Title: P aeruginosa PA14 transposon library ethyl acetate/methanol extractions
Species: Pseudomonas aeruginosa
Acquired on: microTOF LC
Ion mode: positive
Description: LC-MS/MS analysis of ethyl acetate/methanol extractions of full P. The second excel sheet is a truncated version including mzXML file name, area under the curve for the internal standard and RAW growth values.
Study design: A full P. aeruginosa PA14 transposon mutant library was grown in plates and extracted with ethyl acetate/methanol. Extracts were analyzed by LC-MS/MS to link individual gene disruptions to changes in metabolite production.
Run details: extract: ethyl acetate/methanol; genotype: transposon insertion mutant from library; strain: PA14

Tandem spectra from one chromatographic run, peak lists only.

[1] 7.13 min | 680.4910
<peaks>
234.146(12)
251.046(15)
268.273(7)
286.174(9)
300.186(9)
363.165(6)
383.148(36)
384.165(12)
397.827(12)
439.206(52)
440.202(15)
441.199(8)
456.725(7)
475.314(10)
495.264(100)
496.267(29)
497.279(12)
551.328(99)
552.333(37)
607.390(78)
608.378(31)
610.496(8)
631.418(5)
649.350(12)
663.459(27)
664.450(25)
677.428(14)
678.426(6)
</peaks>

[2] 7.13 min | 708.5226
<peaks>
120.980(7)
164.021(7)
236.052(8)
288.205(11)
289.689(13)
304.253(8)
309.893(12)
363.184(9)
383.140(27)
384.140(7)
439.197(23)
440.204(16)
454.304(12)
465.210(11)
470.242(15)
495.262(100)
496.274(9)
504.329(12)
551.333(43)
552.337(20)
607.393(26)
607.775(7)
608.397(18)
609.378(21)
663.455(26)
664.458(29)
702.568(15)
</peaks>

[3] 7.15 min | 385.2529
<peaks>
102.012(33)
118.975(14)
160.996(57)
161.998(4)
162.990(3)
231.104(5)
273.121(100)
274.124(12)
275.125(7)
</peaks>

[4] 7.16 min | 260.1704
<peaks>
116.047(8)
121.085(10)
130.077(5)
146.060(18)
147.069(16)
158.068(7)
159.074(12)
160.075(7)
162.051(6)
172.076(13)
173.081(8)
175.063(100)
176.060(20)
186.054(27)
188.072(26)
201.073(6)
227.859(6)
252.021(6)
258.149(17)
</peaks>

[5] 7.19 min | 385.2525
<peaks>
102.013(39)
118.977(12)
160.996(96)
161.994(13)
162.990(7)
231.102(6)
273.122(100)
274.124(18)
275.121(9)
</peaks>

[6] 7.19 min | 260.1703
<peaks>
133.052(7)
134.061(6)
146.062(13)
147.066(23)
148.078(7)
158.060(6)
159.064(17)
160.069(5)
162.054(10)
172.070(12)
174.055(11)
175.066(100)
176.069(11)
184.076(5)
186.053(17)
187.063(8)
188.072(20)
189.078(13)
228.109(5)
229.169(6)
240.133(6)
242.162(5)
258.156(14)
</peaks>

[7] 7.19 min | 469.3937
<peaks>
311.297(78)
351.353(50)
368.348(100)
369.344(39)
376.347(34)
427.312(63)
445.301(34)
466.255(53)
466.365(33)
</peaks>

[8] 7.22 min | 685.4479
<peaks>
153.107(2)
214.149(2)
244.160(2)
258.149(2)
286.173(2)
288.204(3)
309.186(2)
312.299(3)
346.175(3)
361.012(2)
378.331(2)
446.242(3)
497.281(2)
497.423(2)
510.343(3)
552.341(2)
553.330(2)
604.353(2)
616.431(2)
665.397(2)
682.412(1)
683.250(1)
685.438(100)
</peaks>

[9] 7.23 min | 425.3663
<peaks>
145.106(12)
197.061(25)
217.210(29)
246.226(16)
302.166(25)
320.302(16)
345.179(18)
377.386(20)
408.293(21)
423.182(16)
423.327(100)
</peaks>

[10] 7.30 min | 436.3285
<peaks>
224.093(49)
290.133(36)
352.213(48)
367.227(28)
380.254(100)
388.359(30)
389.366(37)
415.434(30)
421.209(36)
426.945(31)
433.184(28)
</peaks>

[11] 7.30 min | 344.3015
<peaks>
175.061(19)
240.231(19)
244.160(21)
245.187(25)
314.248(25)
315.257(22)
328.265(100)
329.254(15)
330.262(10)
335.980(21)
341.400(29)
342.242(68)
</peaks>

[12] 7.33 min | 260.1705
<peaks>
118.061(4)
130.062(5)
133.052(4)
134.091(5)
146.061(13)
147.066(4)
159.068(8)
162.056(6)
172.071(7)
174.047(4)
175.063(100)
176.069(9)
186.060(21)
187.058(5)
188.071(30)
189.091(4)
200.067(3)
202.086(6)
215.120(4)
243.165(3)
258.150(22)
</peaks>

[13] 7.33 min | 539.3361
<peaks>
122.034(7)
235.044(6)
268.951(5)
286.184(12)
361.329(6)
363.110(4)
385.152(6)
441.226(24)
442.225(10)
484.277(7)
495.384(6)
496.991(3)
497.274(100)
498.021(4)
498.283(37)
499.282(12)
537.407(8)
</peaks>

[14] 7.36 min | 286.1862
<peaks>
130.070(3)
144.080(3)
145.960(3)
146.064(6)
147.065(18)
148.054(3)
162.059(5)
163.059(3)
168.078(3)
174.064(6)
175.064(33)
176.062(6)
183.066(3)
184.085(3)
185.077(3)
186.056(76)
187.060(14)
188.072(20)
189.080(4)
190.078(4)
192.074(3)
194.778(3)
199.060(3)
200.073(8)
201.073(7)
202.088(6)
203.075(4)
214.099(3)
216.103(3)
232.248(4)
242.123(3)
284.204(4)
284.333(3)
286.183(100)
</peaks>

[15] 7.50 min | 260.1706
<peaks>
118.068(5)
119.077(6)
133.060(5)
146.060(36)
147.067(24)
148.078(4)
159.067(9)
162.057(11)
172.076(13)
175.064(100)
176.069(16)
186.056(10)
187.070(6)
188.067(20)
189.082(8)
190.092(4)
198.083(5)
200.074(4)
240.084(3)
244.110(5)
258.159(5)
</peaks>

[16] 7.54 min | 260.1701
<peaks>
92.063(3)
119.074(2)
131.046(2)
133.052(2)
146.062(7)
147.070(11)
159.067(2)
160.082(2)
162.047(2)
172.077(3)
174.050(2)
175.064(35)
176.062(2)
176.195(1)
186.064(3)
188.072(14)
189.076(6)
192.092(1)
201.109(2)
258.145(2)
260.168(100)
</peaks>

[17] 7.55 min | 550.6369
<peaks>
240.193(35)
286.187(100)
298.340(46)
316.153(39)
327.991(57)
407.278(29)
477.401(32)
507.268(32)
532.452(33)
548.612(32)
</peaks>

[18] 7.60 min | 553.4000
<peaks>
263.199(7)
312.178(5)
313.183(100)
314.185(21)
315.180(6)
550.628(5)
551.631(5)
</peaks>

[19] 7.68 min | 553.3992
<peaks>
177.011(8)
256.064(7)
258.170(7)
263.194(20)
264.195(9)
298.345(13)
313.183(100)
314.186(23)
315.175(17)
360.323(5)
550.630(50)
551.361(5)
551.636(23)
</peaks>

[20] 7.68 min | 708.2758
<peaks>
173.140(4)
202.050(5)
279.118(8)
299.036(12)
305.232(4)
315.059(7)
317.034(10)
319.040(9)
333.051(9)
337.165(7)
344.068(6)
361.028(6)
383.080(7)
384.109(4)
385.078(7)
399.112(13)
416.101(5)
433.118(10)
461.067(5)
471.321(4)
533.202(12)
541.090(4)
611.160(7)
651.214(10)
652.221(9)
653.200(5)
654.229(4)
667.238(100)
668.239(39)
669.228(50)
670.248(11)
671.363(5)
685.257(8)
686.254(5)
687.266(7)
705.474(7)
</peaks>

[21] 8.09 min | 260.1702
<peaks>
105.053(6)
146.057(15)
147.069(50)
158.064(7)
159.066(14)
172.077(6)
174.055(9)
175.061(100)
176.066(15)
177.079(6)
186.054(37)
187.059(17)
188.068(29)
190.109(7)
200.107(6)
202.095(10)
243.096(8)
258.154(15)
</peaks>

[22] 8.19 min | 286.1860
<peaks>
118.074(7)
130.067(7)
144.041(7)
146.059(8)
147.067(7)
154.054(5)
156.182(9)
157.979(9)
159.071(8)
160.077(9)
174.054(10)
175.063(52)
176.066(5)
183.065(8)
184.076(7)
186.057(100)
188.071(35)
189.073(17)
190.082(7)
197.070(8)
200.115(5)
201.076(7)
202.088(17)
214.088(9)
215.082(8)
240.152(7)
260.952(14)
284.192(8)
284.337(9)
</peaks>

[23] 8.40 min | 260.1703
<peaks>
122.966(4)
146.062(7)
147.069(10)
158.060(6)
159.072(17)
160.070(3)
172.077(7)
174.047(2)
175.064(56)
176.067(15)
178.073(4)
186.053(4)
188.073(6)
190.083(4)
198.091(4)
200.071(4)
201.082(3)
202.087(5)
258.150(4)
260.167(100)
</peaks>

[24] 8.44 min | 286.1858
<peaks>
130.069(5)
145.053(6)
146.060(10)
147.068(10)
159.071(10)
160.077(4)
170.100(6)
172.076(4)
173.090(5)
174.058(10)
175.063(32)
176.071(9)
184.073(15)
186.054(63)
187.054(5)
188.077(11)
189.078(4)
193.082(4)
198.092(11)
200.077(8)
201.082(4)
202.077(6)
214.093(4)
241.142(6)
268.189(4)
270.202(5)
284.182(4)
284.332(5)
286.183(100)
</peaks>

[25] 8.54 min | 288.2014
<peaks>
120.092(14)
136.062(17)
144.087(43)
146.060(15)
147.076(19)
156.087(16)
162.051(39)
171.066(18)
175.062(95)
186.058(53)
188.077(49)
198.092(14)
200.062(18)
228.100(18)
266.106(15)
268.273(21)
286.183(100)
</peaks>

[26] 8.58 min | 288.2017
<peaks>
147.071(10)
148.070(8)
158.060(15)
159.067(13)
172.077(8)
175.064(71)
176.071(10)
184.077(15)
185.946(6)
186.057(26)
187.046(10)
188.067(11)
189.075(16)
198.102(21)
253.907(11)
286.031(6)
286.176(47)
288.199(100)
</peaks>
